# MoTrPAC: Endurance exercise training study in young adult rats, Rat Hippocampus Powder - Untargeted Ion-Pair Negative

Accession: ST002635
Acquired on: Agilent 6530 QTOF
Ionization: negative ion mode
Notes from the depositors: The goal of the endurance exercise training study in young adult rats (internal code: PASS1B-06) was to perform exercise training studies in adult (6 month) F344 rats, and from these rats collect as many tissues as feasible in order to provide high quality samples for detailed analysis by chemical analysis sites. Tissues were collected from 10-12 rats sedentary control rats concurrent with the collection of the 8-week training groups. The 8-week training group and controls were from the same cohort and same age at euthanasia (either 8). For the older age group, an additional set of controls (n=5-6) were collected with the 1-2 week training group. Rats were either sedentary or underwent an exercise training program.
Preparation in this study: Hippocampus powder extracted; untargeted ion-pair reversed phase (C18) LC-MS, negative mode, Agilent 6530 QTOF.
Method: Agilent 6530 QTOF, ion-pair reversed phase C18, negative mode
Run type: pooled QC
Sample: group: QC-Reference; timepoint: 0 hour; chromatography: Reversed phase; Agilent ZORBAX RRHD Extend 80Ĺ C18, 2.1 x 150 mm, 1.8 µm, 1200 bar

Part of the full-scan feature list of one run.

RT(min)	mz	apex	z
5.99	800.002	1.9e3	-
5.99	618.160	1.8e3	-
5.99	630.816	1.7e3	-
5.99	864.719	1.5e3	-
5.99	842.735	1.4e3	-
5.99	836.098	1.3e3	-
5.99	314.907	1.2e3	-
5.99	132.900	1.1e3	-
5.99	750.776	1.1e3	-
5.99	962.693	1.1e3	-
5.99	412.883	1.1e3	-
5.99	919.958	9.0e2	-
5.99	1173.993	8.0e2	-
5.99	738.119	7.8e2	-
5.99	956.676	6.6e2	-
6.00	532.841	1.5e3	-
6.00	646.783	1.5e3	-
6.00	153.869	1.2e3	-
6.00	652.800	1.1e3	-
6.00	886.699	6.1e2	-
6.00	604.047	6.0e2	-
6.02	611.143	1.3e3	-
6.04	456.010	1.3e3	1
6.04	399.949	8.1e2	-
6.04	99.926	7.9e2	-
6.05	137.891	1.1e3	-
6.09	456.012	1.8e3	-
6.09	436.943	6.7e2	-
6.10	472.005	7.3e2	-
6.17	155.865	1.1e3	-
6.19	956.975	2.4e3	-
6.25	92.929	6.5e2	-
6.35	199.805	6.5e2	-
6.37	197.808	1.0e3	-
6.37	195.812	1.0e3	-
6.42	526.171	6.0e2	-
6.44	370.223	8.2e2	-
6.47	425.066	1.9e3	-
6.47	406.318	1.2e3	-
6.47	607.045	6.9e2	-
